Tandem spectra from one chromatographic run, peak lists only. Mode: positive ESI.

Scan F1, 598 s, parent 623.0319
m=623.0324 h=100
m=558.0178 h=30
m=540.0028 h=78
m=477.9827 h=32
m=475.9895 h=22
m=415.9631 h=14
m=413.9663 h=22
m=226.9347 h=21
m=216.9051 h=23
m=158.9411 h=17

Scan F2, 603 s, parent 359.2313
m=359.2313 h=100
m=357.1922 h=8
m=299.1112 h=8
m=289.0869 h=5
m=226.9375 h=11
m=158.9411 h=35
m=90.9484 h=48

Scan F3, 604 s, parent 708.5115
m=664.4562 h=35
m=663.4554 h=90
m=608.3926 h=47
m=607.3893 h=94
m=552.3325 h=44
m=551.3264 h=100
m=496.2706 h=22
m=495.2639 h=71
m=226.9348 h=13
m=200.9343 h=30

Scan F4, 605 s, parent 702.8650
m=663.4478 h=8
m=607.3908 h=13
m=551.3204 h=15
m=495.2675 h=18
m=362.9202 h=7
m=226.9351 h=100
m=216.9021 h=7
m=200.9359 h=7
m=158.9431 h=34
m=90.9472 h=6

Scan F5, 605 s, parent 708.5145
m=664.4553 h=32
m=663.4539 h=84
m=608.3934 h=42
m=607.3913 h=100
m=552.3291 h=41
m=551.3260 h=98
m=496.2654 h=36
m=495.2625 h=80
m=439.1976 h=23
m=200.9333 h=16

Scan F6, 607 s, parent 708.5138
m=664.4585 h=39
m=663.4545 h=78
m=609.3965 h=9
m=608.3932 h=42
m=607.3907 h=95
m=552.3300 h=35
m=551.3265 h=100
m=496.2668 h=30
m=495.2623 h=100
m=439.1974 h=21

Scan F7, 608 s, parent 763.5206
m=362.9159 h=4
m=352.8923 h=4
m=294.9259 h=4
m=226.9355 h=34
m=218.9039 h=3
m=216.9085 h=5
m=158.9416 h=14
m=102.0996 h=7
m=101.0432 h=100
m=90.9475 h=6

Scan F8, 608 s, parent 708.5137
m=664.4578 h=31
m=663.4540 h=65
m=609.4001 h=9
m=608.3943 h=38
m=607.3911 h=88
m=552.3301 h=36
m=551.3264 h=100
m=496.2662 h=30
m=495.2625 h=88
m=439.1982 h=17

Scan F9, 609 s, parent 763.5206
m=420.8803 h=5
m=362.9189 h=4
m=226.9346 h=35
m=218.9085 h=5
m=216.9057 h=14
m=158.9436 h=14
m=102.1006 h=6
m=102.0475 h=10
m=101.0428 h=100
m=90.9477 h=5

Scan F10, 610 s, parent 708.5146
m=664.4600 h=31
m=663.4530 h=61
m=608.3959 h=39
m=607.3906 h=85
m=552.3307 h=39
m=551.3270 h=100
m=496.2660 h=29
m=495.2631 h=99
m=439.1967 h=17
m=200.9352 h=7

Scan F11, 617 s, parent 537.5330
m=537.5334 h=3
m=300.2963 h=3
m=299.2939 h=19
m=283.2697 h=18
m=282.2665 h=100
m=281.2820 h=17
m=200.9369 h=2

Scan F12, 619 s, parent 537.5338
m=537.5276 h=3
m=535.2670 h=3
m=300.2955 h=4
m=299.2947 h=27
m=283.2691 h=24
m=282.2656 h=100
m=281.2828 h=16
m=200.9338 h=8
m=158.9423 h=4
m=132.9633 h=2

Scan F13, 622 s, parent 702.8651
m=495.2629 h=3
m=430.9097 h=5
m=362.9176 h=6
m=294.9257 h=7
m=252.8625 h=3
m=227.9381 h=5
m=226.9348 h=100
m=200.9365 h=4
m=158.9420 h=23
m=90.9477 h=11

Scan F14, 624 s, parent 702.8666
m=607.4042 h=3
m=495.2729 h=4
m=430.9041 h=5
m=362.9164 h=10
m=294.9284 h=7
m=243.9277 h=3
m=228.9389 h=6
m=226.9351 h=100
m=158.9418 h=33
m=90.9473 h=11

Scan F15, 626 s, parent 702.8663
m=607.3804 h=3
m=551.3231 h=3
m=430.9102 h=6
m=362.9177 h=17
m=294.9252 h=7
m=228.9421 h=3
m=227.9370 h=6
m=226.9359 h=100
m=158.9420 h=29
m=90.9483 h=9

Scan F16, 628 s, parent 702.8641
m=551.3271 h=3
m=495.2650 h=4
m=430.9084 h=6
m=362.9179 h=15
m=294.9316 h=8
m=227.9379 h=4
m=226.9352 h=100
m=200.9377 h=2
m=158.9433 h=27
m=90.9475 h=7

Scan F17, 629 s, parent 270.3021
m=270.3023 h=100
m=268.2448 h=2
m=227.2417 h=2
m=226.2347 h=15
m=204.0527 h=2
m=187.2056 h=3
m=186.2023 h=26
m=102.0990 h=4

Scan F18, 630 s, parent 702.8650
m=633.1474 h=4
m=495.2654 h=3
m=430.9070 h=3
m=362.9179 h=12
m=294.9301 h=8
m=268.9269 h=3
m=243.9284 h=3
m=226.9351 h=100
m=158.9429 h=23
m=90.9489 h=6

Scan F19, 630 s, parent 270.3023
m=270.3025 h=100
m=254.2333 h=4
m=230.1212 h=4
m=227.2372 h=7
m=226.2374 h=13
m=187.2037 h=5
m=186.2038 h=36
m=172.0660 h=3
m=132.9634 h=4
m=102.0959 h=5

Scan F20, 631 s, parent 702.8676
m=551.3305 h=3
m=495.2709 h=6
m=430.9059 h=6
m=362.9187 h=19
m=294.9290 h=11
m=227.9384 h=6
m=226.9348 h=100
m=200.9353 h=4
m=158.9425 h=34
m=90.9455 h=6

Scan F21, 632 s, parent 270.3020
m=270.3024 h=100
m=268.2564 h=4
m=227.2384 h=3
m=226.2372 h=12
m=204.0478 h=2
m=186.2020 h=30
m=184.1858 h=6
m=102.1002 h=4
m=97.0731 h=3

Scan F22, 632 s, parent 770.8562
m=497.0085 h=3
m=430.9133 h=14
m=397.1473 h=3
m=362.9169 h=31
m=294.9251 h=10
m=228.9399 h=3
m=226.9358 h=100
m=200.9343 h=7
m=158.9430 h=25
m=90.9493 h=6

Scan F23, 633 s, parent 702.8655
m=551.3237 h=5
m=430.9049 h=6
m=362.9178 h=15
m=294.9225 h=6
m=238.9345 h=3
m=227.9393 h=4
m=226.9346 h=100
m=205.0279 h=2
m=158.9421 h=40
m=90.9470 h=10

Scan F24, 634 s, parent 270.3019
m=270.3024 h=100
m=230.1242 h=5
m=227.2401 h=4
m=226.2358 h=17
m=204.0420 h=5
m=187.2037 h=5
m=186.2028 h=45
m=184.1855 h=5
m=102.1018 h=6
m=100.0846 h=3

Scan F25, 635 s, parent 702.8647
m=551.3331 h=3
m=430.9036 h=5
m=362.9148 h=13
m=298.9584 h=4
m=294.9253 h=11
m=227.9363 h=6
m=226.9352 h=100
m=159.9441 h=3
m=158.9419 h=26
m=90.9475 h=10

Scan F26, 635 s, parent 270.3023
m=270.3009 h=100
m=268.2491 h=3
m=227.2450 h=4
m=226.2381 h=22
m=204.0386 h=5
m=187.2091 h=5
m=186.2026 h=33
m=102.0999 h=5
m=100.0867 h=3

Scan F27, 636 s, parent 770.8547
m=430.9073 h=11
m=362.9149 h=30
m=294.9264 h=11
m=226.9348 h=100
m=216.9048 h=4
m=200.9364 h=3
m=158.9416 h=17
m=90.9473 h=10

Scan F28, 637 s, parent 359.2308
m=359.2307 h=100
m=357.1904 h=7
m=239.1274 h=4
m=226.9345 h=6
m=223.0878 h=6
m=160.9944 h=5
m=158.9423 h=25
m=156.9668 h=12
m=90.9472 h=60

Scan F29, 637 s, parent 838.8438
m=498.8997 h=10
m=430.9066 h=33
m=362.9195 h=35
m=294.9247 h=20
m=227.9394 h=3
m=226.9341 h=100
m=216.9088 h=4
m=200.9354 h=5
m=158.9415 h=12
m=90.9474 h=8

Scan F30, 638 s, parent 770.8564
m=430.9080 h=12
m=363.9238 h=3
m=362.9182 h=18
m=295.9284 h=3
m=294.9282 h=7
m=227.9415 h=6
m=226.9351 h=100
m=200.9298 h=4
m=158.9412 h=20
m=90.9477 h=4

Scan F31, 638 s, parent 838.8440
m=498.9042 h=6
m=430.9080 h=30
m=363.9216 h=4
m=362.9172 h=40
m=294.9236 h=18
m=227.9401 h=7
m=226.9348 h=100
m=200.9327 h=4
m=158.9427 h=12
m=90.9475 h=4

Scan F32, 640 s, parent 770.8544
m=498.9714 h=3
m=430.9110 h=12
m=364.9246 h=4
m=362.9160 h=22
m=294.9251 h=8
m=227.9435 h=3
m=226.9353 h=100
m=160.9968 h=4
m=158.9425 h=18
m=90.9476 h=5

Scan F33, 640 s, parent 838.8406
m=498.8966 h=5
m=430.9068 h=30
m=363.9171 h=4
m=362.9182 h=45
m=294.9275 h=11
m=227.9393 h=6
m=226.9352 h=100
m=216.9034 h=3
m=158.9427 h=11
m=90.9477 h=5

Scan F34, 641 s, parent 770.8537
m=437.1949 h=3
m=430.9094 h=15
m=362.9169 h=32
m=296.9790 h=5
m=294.9269 h=9
m=226.9352 h=100
m=170.0101 h=7
m=159.9442 h=4
m=158.9421 h=23
m=90.9482 h=4

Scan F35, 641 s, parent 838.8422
m=498.8908 h=9
m=430.9874 h=3
m=430.9082 h=37
m=362.9181 h=28
m=294.9243 h=12
m=227.9379 h=3
m=226.9348 h=100
m=200.9331 h=5
m=162.9760 h=4
m=158.9428 h=13

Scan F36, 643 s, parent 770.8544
m=498.9013 h=3
m=430.9094 h=9
m=362.9173 h=20
m=336.9185 h=3
m=298.9664 h=3
m=294.9267 h=5
m=226.9355 h=100
m=200.9314 h=3
m=158.9428 h=18
m=90.9479 h=7

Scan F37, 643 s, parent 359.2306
m=359.2309 h=100
m=357.1954 h=14
m=226.9352 h=18
m=160.9981 h=4
m=158.9427 h=36
m=156.9729 h=4
m=90.9466 h=55

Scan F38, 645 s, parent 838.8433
m=566.8937 h=4
m=498.8963 h=4
m=430.9080 h=33
m=362.9178 h=34
m=294.9218 h=6
m=227.9330 h=5
m=226.9360 h=100
m=216.9041 h=5
m=158.9420 h=11
m=90.9488 h=6

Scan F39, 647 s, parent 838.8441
m=498.8896 h=5
m=430.9081 h=30
m=363.9196 h=6
m=362.9186 h=33
m=296.9836 h=4
m=294.9290 h=14
m=227.9391 h=5
m=226.9344 h=100
m=200.9358 h=4
m=158.9422 h=17

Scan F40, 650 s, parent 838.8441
m=566.8866 h=5
m=498.9006 h=10
m=430.9075 h=21
m=362.9169 h=21
m=294.9267 h=9
m=227.9390 h=5
m=226.9344 h=100
m=158.9417 h=8
m=156.9620 h=5
m=90.9463 h=7

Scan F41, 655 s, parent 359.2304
m=359.2308 h=100
m=357.1918 h=6
m=245.1337 h=4
m=226.9349 h=13
m=162.9757 h=4
m=158.9430 h=27
m=90.9477 h=66

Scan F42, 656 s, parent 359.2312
m=359.2324 h=100
m=357.1891 h=7
m=356.2737 h=5
m=226.9353 h=6
m=222.9627 h=5
m=190.0332 h=5
m=158.9430 h=32
m=154.9652 h=5
m=145.0021 h=4
m=90.9472 h=45

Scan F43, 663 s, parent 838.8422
m=498.8997 h=7
m=430.9094 h=32
m=362.9201 h=39
m=298.9578 h=5
m=294.9253 h=14
m=228.9365 h=4
m=227.9385 h=6
m=226.9347 h=100
m=200.9353 h=6
m=158.9411 h=19

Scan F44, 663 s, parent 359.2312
m=359.2314 h=100
m=357.1936 h=10
m=340.3315 h=4
m=226.9352 h=15
m=158.9418 h=32
m=156.9644 h=10
m=90.9474 h=50

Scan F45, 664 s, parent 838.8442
m=566.8920 h=3
m=498.9001 h=6
m=430.9095 h=26
m=362.9186 h=36
m=294.9267 h=15
m=292.9458 h=5
m=227.9379 h=4
m=226.9345 h=100
m=158.9427 h=10
m=90.9465 h=8

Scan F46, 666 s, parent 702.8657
m=569.0003 h=3
m=430.9068 h=4
m=362.9160 h=16
m=296.9818 h=2
m=294.9238 h=7
m=226.9356 h=100
m=162.9765 h=3
m=158.9428 h=29
m=156.9651 h=3
m=90.9462 h=13

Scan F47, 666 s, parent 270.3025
m=270.3024 h=100
m=268.2498 h=7
m=230.1272 h=3
m=226.2382 h=16
m=205.0312 h=3
m=187.2055 h=6
m=186.2022 h=41
m=158.1721 h=3
m=132.9636 h=4
m=97.0731 h=3

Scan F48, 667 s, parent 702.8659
m=634.1575 h=3
m=430.9113 h=3
m=362.9144 h=15
m=298.9631 h=3
m=294.9261 h=10
m=227.9399 h=8
m=226.9347 h=100
m=160.9974 h=3
m=158.9409 h=29
m=90.9474 h=12

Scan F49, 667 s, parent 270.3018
m=270.3025 h=100
m=268.2465 h=4
m=226.2364 h=12
m=204.0477 h=4
m=187.2055 h=11
m=186.2035 h=33
m=170.1690 h=3
m=102.0997 h=6
m=83.0576 h=4

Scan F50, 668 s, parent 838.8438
m=566.8895 h=3
m=498.8938 h=7
m=430.9094 h=36
m=362.9186 h=42
m=294.9265 h=17
m=228.9382 h=4
m=227.9362 h=5
m=226.9349 h=100
m=158.9419 h=20
m=90.9499 h=4

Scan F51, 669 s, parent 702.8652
m=430.9042 h=5
m=362.9167 h=13
m=294.9291 h=7
m=226.9346 h=100
m=200.9342 h=4
m=158.9424 h=25
m=90.9465 h=6

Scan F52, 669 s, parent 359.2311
m=359.2312 h=100
m=357.1913 h=6
m=269.1022 h=4
m=253.1538 h=5
m=226.9378 h=14
m=158.9425 h=46
m=90.9480 h=37

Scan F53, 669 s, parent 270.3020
m=270.3021 h=100
m=268.2487 h=7
m=226.2360 h=31
m=187.2050 h=4
m=186.2021 h=27
m=134.9788 h=4
m=114.1026 h=6
m=111.0910 h=4
m=102.0994 h=4
m=83.0538 h=6

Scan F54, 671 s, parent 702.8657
m=432.9629 h=2
m=430.9060 h=8
m=363.9181 h=2
m=362.9181 h=17
m=310.9949 h=2
m=294.9275 h=11
m=227.9378 h=5
m=226.9350 h=100
m=158.9415 h=27
m=90.9483 h=8

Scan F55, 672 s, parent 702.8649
m=430.9064 h=5
m=362.9176 h=14
m=298.0091 h=2
m=294.9266 h=8
m=227.9398 h=4
m=226.9346 h=100
m=158.9419 h=25
m=90.9471 h=10

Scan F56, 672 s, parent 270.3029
m=270.3017 h=100
m=268.2471 h=7
m=230.1228 h=5
m=227.2400 h=4
m=226.2356 h=11
m=204.0457 h=7
m=187.2041 h=4
m=186.2016 h=34
m=132.9620 h=4
m=69.0364 h=4

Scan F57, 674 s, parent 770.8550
m=635.1568 h=2
m=430.9051 h=11
m=362.9186 h=23
m=298.9604 h=2
m=294.9276 h=13
m=292.9485 h=4
m=228.9377 h=3
m=226.9353 h=100
m=158.9427 h=13

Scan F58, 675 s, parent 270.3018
m=270.3016 h=100
m=268.2527 h=6
m=226.2369 h=20
m=187.2061 h=4
m=186.2027 h=38
m=184.1853 h=8
m=158.1679 h=5
m=128.1169 h=5
m=114.1032 h=4
m=102.0986 h=8

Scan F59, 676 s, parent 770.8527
m=430.9076 h=16
m=363.9152 h=4
m=362.9173 h=23
m=298.9887 h=3
m=294.9263 h=13
m=292.9497 h=2
m=227.9383 h=5
m=226.9346 h=100
m=158.9421 h=18
m=90.9475 h=9

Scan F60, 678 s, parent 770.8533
m=498.9005 h=4
m=430.9124 h=15
m=362.9159 h=25
m=294.9246 h=5
m=228.9403 h=3
m=227.9371 h=6
m=226.9348 h=100
m=224.9986 h=3
m=158.9422 h=21
m=90.9475 h=4

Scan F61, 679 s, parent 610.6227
m=565.5642 h=41
m=327.3260 h=52
m=311.3040 h=18
m=310.2986 h=100
m=309.3154 h=35
m=299.2952 h=51
m=283.2708 h=18
m=282.2659 h=95
m=281.2799 h=21
m=200.9341 h=21

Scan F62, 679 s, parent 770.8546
m=633.1476 h=3
m=587.5466 h=2
m=432.9672 h=2
m=430.9019 h=8
m=362.9182 h=21
m=294.9259 h=5
m=292.9518 h=2
m=226.9351 h=100
m=158.9415 h=22
m=90.9508 h=4

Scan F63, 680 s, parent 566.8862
m=327.3254 h=19
m=311.3037 h=14
m=310.2998 h=96
m=309.3155 h=14
m=299.2934 h=16
m=283.2704 h=17
m=282.2661 h=100
m=226.9350 h=88
m=158.9420 h=62
m=90.9476 h=23

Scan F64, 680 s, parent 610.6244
m=565.5637 h=34
m=327.3282 h=47
m=311.3004 h=16
m=310.3001 h=76
m=309.3140 h=28
m=299.2945 h=47
m=283.2684 h=24
m=282.2674 h=100
m=281.2836 h=34
m=200.9327 h=17

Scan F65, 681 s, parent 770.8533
m=633.1478 h=3
m=430.9026 h=9
m=362.9180 h=27
m=298.9609 h=6
m=294.9266 h=8
m=292.9431 h=2
m=227.9335 h=4
m=226.9355 h=100
m=158.9420 h=24
m=90.9462 h=4

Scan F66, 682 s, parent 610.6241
m=565.5649 h=39
m=327.3264 h=50
m=311.3032 h=24
m=310.2984 h=85
m=309.3122 h=24
m=299.2930 h=33
m=283.2664 h=23
m=282.2670 h=100
m=281.2832 h=27
m=200.9342 h=36

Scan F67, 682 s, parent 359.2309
m=359.2309 h=100
m=357.1982 h=17
m=357.1570 h=5
m=226.9329 h=17
m=222.9604 h=6
m=220.9665 h=5
m=191.0476 h=5
m=158.9439 h=31
m=156.9652 h=10
m=90.9480 h=51

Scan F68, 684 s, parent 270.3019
m=270.3019 h=100
m=268.2495 h=3
m=226.2370 h=24
m=204.0348 h=3
m=187.2065 h=6
m=186.2023 h=56
m=184.1840 h=12
m=114.0979 h=4
m=85.0709 h=4
m=83.0542 h=4

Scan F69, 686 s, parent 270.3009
m=270.3027 h=100
m=227.2427 h=3
m=226.2339 h=14
m=205.0627 h=3
m=203.0470 h=5
m=186.2032 h=35
m=102.1043 h=4

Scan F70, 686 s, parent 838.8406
m=566.8884 h=5
m=498.8958 h=10
m=431.9119 h=5
m=430.9082 h=29
m=362.9157 h=23
m=294.9253 h=14
m=227.9419 h=3
m=226.9340 h=100
m=158.9431 h=10
m=90.9476 h=6

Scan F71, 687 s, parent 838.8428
m=566.8828 h=7
m=498.8959 h=8
m=437.2057 h=3
m=430.9086 h=32
m=362.9143 h=32
m=294.9261 h=9
m=228.9427 h=3
m=227.9320 h=3
m=226.9349 h=100
m=158.9424 h=15

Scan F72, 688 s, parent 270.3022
m=270.3025 h=100
m=230.1200 h=4
m=227.2432 h=5
m=226.2371 h=20
m=204.0412 h=6
m=186.2015 h=27
m=129.0455 h=4

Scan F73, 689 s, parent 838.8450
m=498.8941 h=8
m=431.9100 h=3
m=430.9104 h=31
m=362.9136 h=21
m=294.9242 h=7
m=292.9483 h=3
m=227.9401 h=8
m=226.9350 h=100
m=160.9987 h=3
m=158.9431 h=14

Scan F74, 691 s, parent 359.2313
m=359.2309 h=100
m=357.1960 h=8
m=226.9351 h=8
m=222.9598 h=6
m=204.0414 h=4
m=158.9420 h=23
m=156.9675 h=6
m=90.9477 h=36

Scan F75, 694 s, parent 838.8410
m=500.9771 h=3
m=498.8948 h=9
m=430.9077 h=27
m=363.9255 h=7
m=362.9185 h=34
m=296.9832 h=4
m=294.9284 h=19
m=227.9408 h=4
m=226.9347 h=100
m=158.9451 h=15

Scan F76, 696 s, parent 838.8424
m=566.8815 h=3
m=498.8922 h=4
m=431.9089 h=3
m=430.9054 h=25
m=363.9227 h=4
m=362.9172 h=36
m=294.9249 h=10
m=226.9350 h=100
m=158.9413 h=21
m=90.9479 h=9

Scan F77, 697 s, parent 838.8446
m=498.8987 h=4
m=430.9078 h=28
m=364.9388 h=3
m=363.9194 h=5
m=362.9170 h=46
m=296.9770 h=4
m=294.9271 h=13
m=227.9397 h=4
m=226.9356 h=100
m=158.9409 h=15

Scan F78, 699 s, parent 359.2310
m=359.2321 h=100
m=357.1978 h=7
m=357.1589 h=10
m=268.2944 h=5
m=226.9362 h=5
m=222.9579 h=8
m=158.9414 h=34
m=90.9472 h=56

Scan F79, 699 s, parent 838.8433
m=566.8862 h=5
m=498.9016 h=6
m=430.9064 h=25
m=362.9194 h=34
m=294.9254 h=9
m=292.9534 h=6
m=227.9390 h=5
m=226.9349 h=100
m=158.9437 h=6
m=90.9480 h=5

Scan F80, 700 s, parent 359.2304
m=359.2311 h=100
m=357.1957 h=10
m=357.1553 h=6
m=226.9337 h=22
m=158.9426 h=25
m=156.9653 h=11
m=90.9476 h=32
m=64.9453 h=6

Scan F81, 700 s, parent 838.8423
m=566.8820 h=3
m=498.8902 h=3
m=434.9487 h=3
m=430.9055 h=40
m=364.9216 h=4
m=362.9160 h=46
m=296.9789 h=3
m=294.9253 h=12
m=226.9343 h=100
m=158.9429 h=16

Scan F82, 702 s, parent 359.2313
m=359.2314 h=100
m=357.1931 h=11
m=357.1560 h=8
m=226.9356 h=11
m=158.9433 h=25
m=156.9667 h=8
m=147.0941 h=6
m=90.9473 h=47

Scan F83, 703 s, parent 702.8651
m=430.9037 h=6
m=362.9173 h=14
m=294.9273 h=8
m=228.9908 h=3
m=226.9350 h=100
m=159.9461 h=2
m=158.9420 h=24
m=156.9653 h=3
m=90.9487 h=7

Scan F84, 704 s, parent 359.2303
m=359.2305 h=100
m=357.2036 h=7
m=317.1628 h=5
m=226.9373 h=6
m=158.9420 h=25
m=156.9660 h=6
m=130.9840 h=5
m=90.9470 h=69

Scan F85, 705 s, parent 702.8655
m=430.9022 h=2
m=362.9178 h=11
m=294.9284 h=6
m=292.9490 h=3
m=227.9394 h=4
m=226.9346 h=100
m=158.9424 h=30
m=90.9475 h=7

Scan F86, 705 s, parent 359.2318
m=359.2289 h=100
m=357.1925 h=11
m=287.1079 h=5
m=226.9315 h=9
m=222.9561 h=5
m=213.0296 h=6
m=201.0310 h=5
m=158.9412 h=22
m=156.9636 h=5
m=90.9480 h=54

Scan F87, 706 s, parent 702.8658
m=430.9025 h=6
m=362.9151 h=14
m=294.9335 h=3
m=292.9551 h=2
m=227.9399 h=4
m=226.9350 h=100
m=158.9423 h=22
m=156.9653 h=2
m=90.9464 h=6

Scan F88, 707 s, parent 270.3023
m=270.3032 h=100
m=268.2521 h=6
m=226.2357 h=23
m=186.2013 h=28
m=184.9590 h=5
m=184.1851 h=5
m=132.9641 h=5

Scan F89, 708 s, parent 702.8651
m=430.9063 h=7
m=362.9159 h=15
m=298.9636 h=3
m=294.9276 h=10
m=227.9384 h=3
m=226.9350 h=100
m=158.9417 h=29
m=90.9478 h=5

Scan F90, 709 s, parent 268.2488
m=268.2492 h=15
m=226.2381 h=100
m=226.1120 h=15
m=186.2034 h=67
m=184.1874 h=16
m=132.9626 h=21
m=102.0999 h=17
m=97.0356 h=17

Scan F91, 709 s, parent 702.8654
m=430.9055 h=4
m=362.9175 h=17
m=296.9767 h=4
m=294.9279 h=10
m=230.9663 h=3
m=227.9405 h=2
m=226.9351 h=100
m=158.9418 h=25
m=90.9484 h=7

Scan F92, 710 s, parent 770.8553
m=633.1614 h=3
m=430.9140 h=11
m=362.9181 h=20
m=320.9484 h=2
m=298.9615 h=3
m=294.9282 h=9
m=292.9477 h=4
m=226.9352 h=100
m=158.9427 h=20
m=90.9468 h=3

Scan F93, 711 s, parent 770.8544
m=432.9571 h=3
m=430.9065 h=11
m=362.9147 h=22
m=294.9254 h=13
m=292.9457 h=3
m=227.9302 h=3
m=226.9344 h=100
m=200.9319 h=5
m=158.9415 h=16
m=90.9481 h=5

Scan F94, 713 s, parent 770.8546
m=634.1450 h=3
m=430.9046 h=12
m=362.9156 h=22
m=294.9247 h=7
m=227.9371 h=7
m=226.9350 h=100
m=209.0618 h=2
m=184.9634 h=2
m=158.9422 h=17
m=90.9474 h=4

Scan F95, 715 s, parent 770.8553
m=430.9059 h=11
m=363.9177 h=3
m=362.9198 h=22
m=296.9776 h=4
m=294.9285 h=4
m=228.9375 h=3
m=227.9387 h=5
m=226.9351 h=100
m=158.9418 h=12
m=90.9484 h=5

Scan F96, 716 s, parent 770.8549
m=498.8936 h=3
m=430.9060 h=13
m=362.9160 h=19
m=298.9642 h=2
m=294.9303 h=6
m=227.9385 h=6
m=226.9351 h=100
m=200.9372 h=3
m=158.9418 h=17
m=90.9478 h=7

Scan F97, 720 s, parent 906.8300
m=566.8813 h=10
m=498.8936 h=11
m=430.9064 h=34
m=363.9237 h=4
m=362.9162 h=35
m=296.9778 h=5
m=294.9294 h=9
m=226.9359 h=100
m=161.0067 h=4
m=158.9411 h=17

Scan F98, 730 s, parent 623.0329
m=623.0324 h=100
m=558.0165 h=21
m=540.0032 h=78
m=477.9848 h=29
m=475.9890 h=12
m=455.9827 h=11
m=415.9682 h=10
m=413.9701 h=8
m=393.9639 h=17
m=331.9442 h=11

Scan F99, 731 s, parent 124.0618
m=124.0615 h=100
m=122.0686 h=11
m=109.0488 h=7
m=108.0440 h=5
m=107.0450 h=12
m=107.0321 h=14
m=84.0330 h=12
m=84.0133 h=8
m=83.0304 h=33

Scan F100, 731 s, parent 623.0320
m=623.0325 h=100
m=558.0173 h=27
m=541.0081 h=12
m=540.0040 h=92
m=477.9852 h=33
m=475.9890 h=16
m=455.9808 h=12
m=413.9687 h=10
m=393.9641 h=17
m=331.9435 h=13

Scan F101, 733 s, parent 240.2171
m=240.2176 h=8
m=199.2066 h=16
m=198.2030 h=100
m=196.1868 h=6
m=128.1221 h=5
m=112.0924 h=4
m=109.0743 h=5
m=97.0719 h=9
m=83.0556 h=19
m=69.0407 h=7

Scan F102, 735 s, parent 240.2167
m=240.2190 h=18
m=199.2067 h=13
m=198.2047 h=100
m=196.1897 h=6
m=109.0721 h=8
m=100.0845 h=7
m=97.0735 h=7
m=84.0559 h=7
m=83.0549 h=6
m=69.0370 h=8

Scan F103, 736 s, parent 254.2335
m=254.2316 h=8
m=233.8805 h=8
m=213.2225 h=23
m=212.2208 h=100
m=210.8650 h=5
m=156.1532 h=5
m=142.1354 h=7
m=115.9384 h=13
m=95.0575 h=7
m=86.0656 h=6

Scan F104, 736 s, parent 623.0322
m=623.0318 h=100
m=558.0154 h=23
m=541.0061 h=11
m=540.0044 h=85
m=477.9853 h=35
m=475.9902 h=18
m=455.9828 h=16
m=415.9655 h=13
m=413.9709 h=9
m=393.9626 h=17

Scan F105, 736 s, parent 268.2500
m=268.2514 h=17
m=266.2342 h=6
m=227.2398 h=14
m=226.2371 h=100
m=186.2030 h=36
m=184.8690 h=6
m=172.0653 h=8
m=170.1682 h=6
m=86.0654 h=7
m=83.0539 h=9

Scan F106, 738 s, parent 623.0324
m=623.0317 h=100
m=558.0151 h=29
m=541.0080 h=9
m=540.0042 h=81
m=477.9857 h=32
m=475.9903 h=18
m=455.9828 h=15
m=415.9647 h=11
m=413.9707 h=11
m=393.9631 h=18

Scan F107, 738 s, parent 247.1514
m=212.8618 h=4
m=194.8492 h=3
m=165.0899 h=5
m=148.0634 h=38
m=145.9413 h=4
m=135.9455 h=12
m=125.0639 h=6
m=124.0615 h=100
m=117.9328 h=4
m=107.0346 h=6

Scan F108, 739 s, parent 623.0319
m=623.0315 h=100
m=558.0146 h=22
m=540.0034 h=79
m=477.9840 h=27
m=475.9900 h=17
m=455.9823 h=14
m=415.9657 h=9
m=413.9696 h=9
m=393.9638 h=14
m=331.9434 h=7

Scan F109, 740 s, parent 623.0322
m=623.0316 h=100
m=558.0148 h=27
m=541.0070 h=12
m=540.0040 h=83
m=477.9852 h=33
m=475.9903 h=19
m=455.9822 h=18
m=415.9657 h=12
m=413.9695 h=12
m=393.9639 h=16

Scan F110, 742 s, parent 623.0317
m=623.0325 h=100
m=558.0146 h=27
m=540.0040 h=75
m=477.9853 h=30
m=475.9891 h=16
m=455.9832 h=14
m=415.9661 h=11
m=413.9721 h=10
m=393.9646 h=15
m=331.9429 h=12

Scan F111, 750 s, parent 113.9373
m=91.9185 h=4
m=90.9189 h=11
m=73.9059 h=6
m=72.9055 h=100
m=71.8985 h=7

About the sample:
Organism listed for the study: Rivulariaceae
Mass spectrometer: maXis
Sample: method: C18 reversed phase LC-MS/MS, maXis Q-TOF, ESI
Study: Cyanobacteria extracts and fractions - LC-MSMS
